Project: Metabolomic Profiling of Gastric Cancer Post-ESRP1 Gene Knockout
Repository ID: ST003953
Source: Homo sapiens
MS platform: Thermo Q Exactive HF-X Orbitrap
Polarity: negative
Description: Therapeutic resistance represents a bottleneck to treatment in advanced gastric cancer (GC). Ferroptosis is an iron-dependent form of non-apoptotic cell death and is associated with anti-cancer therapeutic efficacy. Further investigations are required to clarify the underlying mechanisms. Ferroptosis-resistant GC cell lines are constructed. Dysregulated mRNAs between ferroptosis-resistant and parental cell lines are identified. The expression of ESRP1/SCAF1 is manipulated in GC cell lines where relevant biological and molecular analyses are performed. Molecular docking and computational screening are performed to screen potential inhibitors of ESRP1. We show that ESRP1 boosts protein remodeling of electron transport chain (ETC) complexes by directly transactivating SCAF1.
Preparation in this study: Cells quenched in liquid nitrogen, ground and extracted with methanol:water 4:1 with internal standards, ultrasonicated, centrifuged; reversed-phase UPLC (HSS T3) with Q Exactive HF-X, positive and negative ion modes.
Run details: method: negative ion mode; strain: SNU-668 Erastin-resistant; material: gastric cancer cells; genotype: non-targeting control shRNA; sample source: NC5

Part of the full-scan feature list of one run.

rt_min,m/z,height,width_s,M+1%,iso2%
6.54,353.778,6.8e5,9,-,-
6.54,371.749,5.8e5,5,-,-
6.54,325.770,5.0e5,11,-,-
6.54,98.948,4.4e5,14,-,-
6.54,445.681,3.4e5,12,-,-
6.54,165.939,3.4e5,12,-,-
6.54,503.640,3.3e5,10,-,-
6.54,762.527,3.2e5,7,-,-
6.54,286.861,3.0e5,6,-,-
6.55,158.939,1.3e6,12,-,-
6.55,336.815,7.4e5,9,-,-
6.55,427.710,4.7e5,11,-,-
6.55,384.718,4.1e5,11,-,-
6.55,360.704,3.9e5,14,-,-
6.55,869.565,3.9e5,6,-,-
6.55,153.834,3.8e5,14,-,-
6.55,485.669,3.6e5,10,-,-
6.55,257.819,3.6e5,9,-,-
6.55,657.278,3.1e5,4,-,-
6.56,286.772,1.5e6,10,-,-
6.56,130.991,1.3e6,14,-,-
6.56,208.845,1.3e6,12,-,-
6.56,195.859,8.5e5,7,-,-
6.56,353.306,8.4e5,2,-,-
6.56,327.290,8.3e5,2,-,-
6.56,212.839,7.0e5,9,-,-
6.56,400.691,5.5e5,14,-,-
6.56,358.707,5.1e5,12,-,-
6.56,367.755,4.6e5,8,-,-
6.56,788.543,4.2e5,6,-,-
6.56,231.943,4.0e5,8,-,-
6.56,330.753,3.2e5,8,-,-
6.57,177.949,1.0e6,11,-,-
6.57,313.791,9.4e5,10,-,-
6.57,326.759,7.2e5,13,-,-
6.57,344.730,6.6e5,13,-,-
6.57,272.795,5.9e5,10,-,-
6.57,852.574,5.6e5,5,70,-
6.57,228.813,5.3e5,13,-,-
6.57,354.786,4.0e5,10,-,-
